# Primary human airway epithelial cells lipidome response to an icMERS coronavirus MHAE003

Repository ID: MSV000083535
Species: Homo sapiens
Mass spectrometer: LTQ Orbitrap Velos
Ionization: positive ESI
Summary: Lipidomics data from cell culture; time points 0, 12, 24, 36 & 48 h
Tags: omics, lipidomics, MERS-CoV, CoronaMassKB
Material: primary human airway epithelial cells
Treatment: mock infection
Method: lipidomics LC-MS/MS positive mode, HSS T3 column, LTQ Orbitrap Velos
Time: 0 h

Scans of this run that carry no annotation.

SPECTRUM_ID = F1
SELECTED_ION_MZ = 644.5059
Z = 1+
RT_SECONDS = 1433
mz           RA
532.383      100
644.502      71
140.107      13
377.253      13
378.260      10
490.385      10
517.360      5
140.143      5
138.127      5
489.377      4
156.138      4
460.413      2
//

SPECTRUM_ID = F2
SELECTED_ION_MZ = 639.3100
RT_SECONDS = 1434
mz           RA
583.248      100
639.309      32
582.245      22
527.185      18
526.183      9
394.089      4
395.090      3
393.084      2
515.368      2
//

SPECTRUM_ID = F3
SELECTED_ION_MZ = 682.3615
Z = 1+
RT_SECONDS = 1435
mz           RA
581.241      100
637.303      55
525.178      16
393.085      3
//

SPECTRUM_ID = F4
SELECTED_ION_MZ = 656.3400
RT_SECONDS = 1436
mz           RA
377.261      100
376.258      83
611.421      70
543.444      24
292.202      16
527.358      16
502.424      14
485.280      10
293.206      10
544.454      9
583.234      9
186.181      8
205.951      8
263.972      8
//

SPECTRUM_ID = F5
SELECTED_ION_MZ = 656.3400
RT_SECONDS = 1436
mz           RA
639.546      100
611.622      19
610.614      14
638.778      7
543.663      5
544.653      4
//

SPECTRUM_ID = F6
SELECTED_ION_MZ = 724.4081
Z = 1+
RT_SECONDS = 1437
mz           RA
706.765      100
637.554      61
625.702      58
707.735      51
665.749      37
679.823      27
661.691      26
715.402      24
638.592      24
611.445      23
689.677      23
705.726      22
612.557      19
633.811      19
//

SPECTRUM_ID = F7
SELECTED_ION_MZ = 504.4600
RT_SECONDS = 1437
mz           RA
391.483      100
392.434      11
365.444      5
251.286      3
252.312      2
//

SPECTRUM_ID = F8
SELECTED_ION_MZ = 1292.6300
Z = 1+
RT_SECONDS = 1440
mz           RA
1235.223     100
975.036      50
828.793      17
1279.721     17
743.064      15
1154.422     14
775.039      13
1160.902     12
725.577      11
283.309      11
1229.073     11
1207.986     11
1003.341     10
1139.989     10
//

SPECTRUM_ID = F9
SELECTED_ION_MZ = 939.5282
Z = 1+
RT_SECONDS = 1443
mz           RA
827.889      100
921.986      78
922.924      70
851.938      62
661.657      46
827.026      42
637.429      40
881.964      31
659.651      31
879.839      31
622.122      30
660.642      29
890.605      28
585.545      27
//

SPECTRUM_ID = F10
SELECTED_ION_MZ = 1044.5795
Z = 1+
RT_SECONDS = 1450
mz           RA
1027.848     100
1009.843     16
1026.604     10
877.825      8
1004.479     7
759.792      4
971.826      4
873.678      4
1009.186     3
407.476      3
807.568      3
741.794      3
799.641      3
523.433      2
//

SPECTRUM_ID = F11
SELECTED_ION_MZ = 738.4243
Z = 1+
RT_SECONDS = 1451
mz           RA
693.642      100
283.310      94
720.777      40
639.551      38
721.757      28
637.634      25
638.605      16
719.818      14
729.631      12
678.743      11
593.549      11
626.691      10
677.724      9
675.795      9
//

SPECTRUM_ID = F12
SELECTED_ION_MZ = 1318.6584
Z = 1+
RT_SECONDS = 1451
mz           RA
1192.632     100
1300.057     91
1268.489     70
1116.603     68
1142.087     59
1105.584     58
1034.041     50
1050.845     48
1234.371     47
976.976      45
980.163      45
1000.474     43
1260.632     40
714.445      40
//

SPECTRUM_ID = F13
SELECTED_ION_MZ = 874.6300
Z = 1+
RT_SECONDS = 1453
mz           RA
309.278      100
310.281      95
311.285      40
133.086      21
134.089      6
177.112      4
90.063       4
//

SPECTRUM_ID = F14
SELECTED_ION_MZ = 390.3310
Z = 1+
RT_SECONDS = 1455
mz           RA
306.366      100
277.314      29
373.375      22
307.268      21
140.121      21
355.428      7
250.288      6
205.256      5
264.307      4
166.169      4
374.423      4
141.123      3
//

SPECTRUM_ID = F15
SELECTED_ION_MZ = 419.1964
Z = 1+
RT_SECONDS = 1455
mz           RA
363.264      100
401.356      90
345.276      21
400.363      3
402.269      3
364.332      3
307.225      2
//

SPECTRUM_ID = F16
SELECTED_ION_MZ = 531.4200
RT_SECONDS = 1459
mz           RA
531.424      100
419.299      42
377.301      10
265.177      4
516.401      2
459.379      1
140.107      1
//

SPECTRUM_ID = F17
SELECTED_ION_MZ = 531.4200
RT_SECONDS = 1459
mz           RA
419.484      100
377.449      11
513.552      6
516.557      4
//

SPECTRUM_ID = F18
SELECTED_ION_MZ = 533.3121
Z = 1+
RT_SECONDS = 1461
mz           RA
420.304      100
377.301      26
378.304      25
421.307      21
419.298      19
392.322      7
266.175      6
129.960      5
226.860      5
213.994      5
408.382      5
462.713      5
222.185      5
174.944      4
//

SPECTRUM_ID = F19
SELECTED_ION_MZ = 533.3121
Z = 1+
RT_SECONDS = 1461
mz           RA
420.473      100
421.499      30
419.488      24
515.552      19
377.447      13
378.466      10
517.660      5
475.405      3
524.831      3
379.453      3
477.405      3
473.556      2
488.580      2
459.486      2
//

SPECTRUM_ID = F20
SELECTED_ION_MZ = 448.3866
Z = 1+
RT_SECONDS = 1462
mz           RA
336.417      100
337.065      10
335.746      3
//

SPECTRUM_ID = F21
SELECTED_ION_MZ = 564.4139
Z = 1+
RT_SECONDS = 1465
mz           RA
480.523      100
508.549      43
481.464      4
546.603      4
424.476      2
//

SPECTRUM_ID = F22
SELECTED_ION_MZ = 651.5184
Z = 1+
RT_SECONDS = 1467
mz           RA
564.415      100
184.073      71
185.077      10
480.358      7
242.284      4
508.350      3
//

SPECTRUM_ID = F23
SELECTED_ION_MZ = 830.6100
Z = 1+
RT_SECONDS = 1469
mz           RA
309.278      100
310.281      97
311.285      46
133.086      23
134.089      6
90.063       3
177.111      3
283.262      2
//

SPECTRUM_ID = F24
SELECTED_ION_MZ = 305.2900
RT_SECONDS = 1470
mz           RA
287.341      100
249.186      25
221.262      17
179.200      13
177.174      9
207.248      8
235.235      8
135.021      8
203.236      7
165.178      7
263.253      5
233.288      4
219.272      4
288.086      4
//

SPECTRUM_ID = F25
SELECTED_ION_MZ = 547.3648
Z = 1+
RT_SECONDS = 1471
mz           RA
488.281      100
104.107      77
487.278      58
460.389      14
105.110      12
146.981      10
502.400      8
342.307      4
434.281      4
140.142      3
341.305      3
123.117      3
292.201      2
//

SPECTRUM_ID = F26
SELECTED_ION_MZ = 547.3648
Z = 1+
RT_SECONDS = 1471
mz           RA
487.511      100
488.508      49
529.645      47
490.560      14
530.660      14
528.737      12
489.550      9
491.563      9
511.677      5
501.545      5
486.871      4
421.446      3
459.684      3
461.551      2
//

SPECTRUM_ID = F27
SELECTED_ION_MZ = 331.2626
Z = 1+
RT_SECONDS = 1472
mz           RA
313.362      100
191.157      41
314.367      38
285.347      21
275.172      13
229.259      11
149.113      10
257.289      9
205.137      7
273.287      6
219.219      6
177.226      5
189.218      5
135.177      4
//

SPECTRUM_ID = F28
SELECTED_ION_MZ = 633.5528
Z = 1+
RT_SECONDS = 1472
mz           RA
633.551      100
521.426      58
409.301      48
408.294      23
254.172      11
520.420      10
366.296      5
478.421      3
//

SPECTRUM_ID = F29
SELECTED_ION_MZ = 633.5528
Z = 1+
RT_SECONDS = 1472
mz           RA
521.603      100
409.494      36
520.611      26
408.491      14
522.228      8
615.680      3
//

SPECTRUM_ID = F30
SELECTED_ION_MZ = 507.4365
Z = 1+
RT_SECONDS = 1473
mz           RA
507.437      100
395.312      47
283.187      22
//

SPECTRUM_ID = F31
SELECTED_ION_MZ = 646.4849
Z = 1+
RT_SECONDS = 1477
mz           RA
534.616      100
631.718      18
599.718      18
422.515      12
541.682      9
492.597      7
535.332      6
533.825      6
574.704      3
//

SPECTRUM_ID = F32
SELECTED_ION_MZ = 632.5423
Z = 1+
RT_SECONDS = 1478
mz           RA
408.294      100
632.545      82
520.419      66
254.172      8
478.422      3
366.297      2
//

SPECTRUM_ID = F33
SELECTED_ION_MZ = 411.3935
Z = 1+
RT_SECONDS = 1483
mz           RA
393.446      100
355.363      37
369.401      6
298.368      5
327.320      3
356.299      3
367.710      2
215.259      2
//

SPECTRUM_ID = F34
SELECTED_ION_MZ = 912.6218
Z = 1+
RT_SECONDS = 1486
mz           RA
895.894      100
895.124      14
487.574      7
475.480      7
800.867      6
431.409      6
531.619      6
359.365      4
725.729      4
713.824      4
303.307      3
669.714      3
519.564      2
825.990      2
//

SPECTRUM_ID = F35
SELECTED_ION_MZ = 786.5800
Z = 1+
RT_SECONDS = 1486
mz           RA
184.073      100
310.281      85
309.278      83
311.284      47
133.085      19
283.263      13
134.088      4
117.054      4
90.063       4
140.143      3
253.982      2
192.965      2
538.778      2
389.203      2
//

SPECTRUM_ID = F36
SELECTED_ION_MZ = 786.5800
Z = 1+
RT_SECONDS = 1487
mz           RA
769.791      100
768.864      91
767.959      10
770.414      5
184.153      3
442.502      3
674.858      2
725.793      2
//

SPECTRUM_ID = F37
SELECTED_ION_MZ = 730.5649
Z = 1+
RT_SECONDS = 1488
mz           RA
133.086      100
184.073      37
177.112      27
117.091      13
617.448      8
97.101       7
131.070      6
618.452      5
111.117      4
531.388      4
140.143      3
175.096      3
242.284      3
171.137      3
//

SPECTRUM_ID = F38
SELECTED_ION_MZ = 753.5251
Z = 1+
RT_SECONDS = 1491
mz           RA
735.753      100
450.447      87
551.581      48
652.656      44
651.708      30
277.306      18
568.580      16
467.461      14
449.484      11
366.352      9
550.608      7
693.782      6
634.498      5
451.132      5
//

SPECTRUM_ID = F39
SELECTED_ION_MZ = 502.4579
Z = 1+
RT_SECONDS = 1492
mz           RA
390.469      100
363.440      41
140.167      7
484.536      7
485.500      6
251.231      3
391.407      3
//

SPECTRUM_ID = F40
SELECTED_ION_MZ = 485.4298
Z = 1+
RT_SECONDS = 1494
mz           RA
467.507      100
429.412      30
468.485      29
383.471      15
439.526      12
363.351      12
425.456      11
428.792      11
341.402      9
443.434      7
453.413      6
426.451      5
373.458      4
299.323      4
//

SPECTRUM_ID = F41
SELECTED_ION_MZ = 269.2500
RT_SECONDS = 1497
mz           RA
199.221      100
185.195      69
211.260      63
149.190      61
137.150      59
252.283      50
135.167      50
111.120      47
153.188      44
151.175      43
237.243      40
95.111       38
191.239      31
225.286      29
//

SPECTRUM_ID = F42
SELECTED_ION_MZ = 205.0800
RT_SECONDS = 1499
mz           RA
135.156      100
149.192      95
187.224      57
177.198      23
121.007      17
134.140      15
159.069      8
107.098      6
149.953      5
104.119      5
112.083      4
110.922      3
145.138      3
109.970      2
//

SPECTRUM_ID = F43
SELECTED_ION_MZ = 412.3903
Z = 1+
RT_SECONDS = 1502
mz           RA
357.384      100
367.356      76
355.422      12
339.388      11
301.269      10
217.256      10
203.240      8
354.425      8
100.035      7
378.455      7
245.298      5
135.175      5
315.369      5
358.128      4
//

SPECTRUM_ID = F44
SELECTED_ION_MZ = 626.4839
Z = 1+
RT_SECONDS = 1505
mz           RA
609.612      100
514.603      14
610.280      5
415.442      2
//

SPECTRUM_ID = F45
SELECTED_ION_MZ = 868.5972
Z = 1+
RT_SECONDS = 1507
mz           RA
851.743      100
756.843      32
755.777      16
487.571      9
644.691      8
431.451      7
781.881      7
531.641      5
475.452      5
714.880      5
850.280      4
782.918      4
199.211      4
669.714      3
//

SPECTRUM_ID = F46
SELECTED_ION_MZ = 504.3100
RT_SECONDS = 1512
mz           RA
461.262      100
504.305      16
443.252      14
341.304      5
145.997      2
//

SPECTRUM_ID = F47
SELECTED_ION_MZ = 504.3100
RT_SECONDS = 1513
mz           RA
443.420      100
461.414      82
486.505      22
462.073      6
444.486      3
448.414      3
392.463      3
487.471      2
447.493      2
//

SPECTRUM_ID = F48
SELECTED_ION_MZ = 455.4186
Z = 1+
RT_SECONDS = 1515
mz           RA
439.207      100
399.419      59
397.470      19
395.467      16
255.296      12
440.445      11
413.479      7
371.453      7
287.278      7
343.423      7
227.249      6
315.375      6
329.343      6
201.181      6
//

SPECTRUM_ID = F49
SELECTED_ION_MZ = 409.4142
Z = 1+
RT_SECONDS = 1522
mz           RA
391.481      100
140.100      56
392.459      29
287.319      15
373.449      12
149.088      6
351.319      5
377.444      4
163.143      3
123.090      3
109.131      3
336.399      2
125.148      2
231.265      2
//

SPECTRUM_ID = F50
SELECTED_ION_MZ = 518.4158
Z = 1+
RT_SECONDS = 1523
mz           RA
406.471      100
501.532      11
149.184      10
138.151      7
407.084      6
347.422      5
473.570      4
375.283      4
459.562      3
441.528      3
405.655      3
462.481      2
//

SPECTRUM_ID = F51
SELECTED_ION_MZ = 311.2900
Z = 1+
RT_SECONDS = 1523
mz           RA
151.169      100
123.078      82
109.145      71
111.140      59
137.181      45
125.103      40
255.309      38
193.091      30
135.123      24
294.339      22
85.103       21
219.261      20
276.231      16
254.286      13
//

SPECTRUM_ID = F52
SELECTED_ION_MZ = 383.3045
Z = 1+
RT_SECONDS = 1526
mz           RA
327.301      100
309.311      15
323.377      14
261.239      12
364.440      11
155.122      7
197.229      5
219.264      4
239.231      4
225.252      4
328.346      3
347.415      3
313.318      3
243.295      3
//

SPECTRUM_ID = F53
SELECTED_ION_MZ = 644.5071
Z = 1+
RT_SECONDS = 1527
mz           RA
559.622      100
627.706      54
489.564      44
490.551      39
532.584      32
626.660      24
531.583      14
515.599      10
558.645      6
404.486      6
572.673      6
635.912      6
629.691      5
608.714      5
//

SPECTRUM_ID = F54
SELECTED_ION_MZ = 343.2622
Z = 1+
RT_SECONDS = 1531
mz           RA
217.234      100
287.279      35
325.385      15
189.181      11
285.309      2
259.295      2
//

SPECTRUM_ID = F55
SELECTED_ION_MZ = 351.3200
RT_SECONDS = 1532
mz           RA
123.151      100
151.195      85
295.249      57
332.790      48
294.288      37
229.287      28
225.286      26
183.229      20
139.176      15
121.161      14
//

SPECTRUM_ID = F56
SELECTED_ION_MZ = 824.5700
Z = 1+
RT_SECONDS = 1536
mz           RA
227.228      100
807.779      42
171.166      21
227.841      8
806.984      8
199.166      4
487.462      4
431.380      3
475.439      2
806.153      2
//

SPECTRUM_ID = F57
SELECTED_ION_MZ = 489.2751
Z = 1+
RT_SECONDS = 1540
mz           RA
433.357      100
471.524      23
415.353      13
434.050      6
359.297      6
//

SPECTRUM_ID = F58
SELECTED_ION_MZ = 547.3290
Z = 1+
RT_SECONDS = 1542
mz           RA
529.584      100
528.618      30
487.456      27
489.512      20
530.507      16
435.474      15
434.494      15
488.457      13
491.440      12
501.543      11
511.717      11
502.476      8
485.500      7
503.435      7
//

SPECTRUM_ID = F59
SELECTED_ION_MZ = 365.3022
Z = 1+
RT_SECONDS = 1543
mz           RA
253.250      100
309.361      48
123.151      27
97.110       21
151.177      15
305.300      11
239.268      8
203.207      8
308.371      8
223.212      7
135.095      6
323.381      5
189.225      4
//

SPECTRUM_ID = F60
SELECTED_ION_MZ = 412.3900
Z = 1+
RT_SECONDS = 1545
mz           RA
394.441      100
393.465      40
395.409      34
355.370      7
289.314      4
370.411      4
339.334      4
311.371      4
128.143      3
340.355      3
371.409      3
140.003      3
211.256      3
342.400      3
//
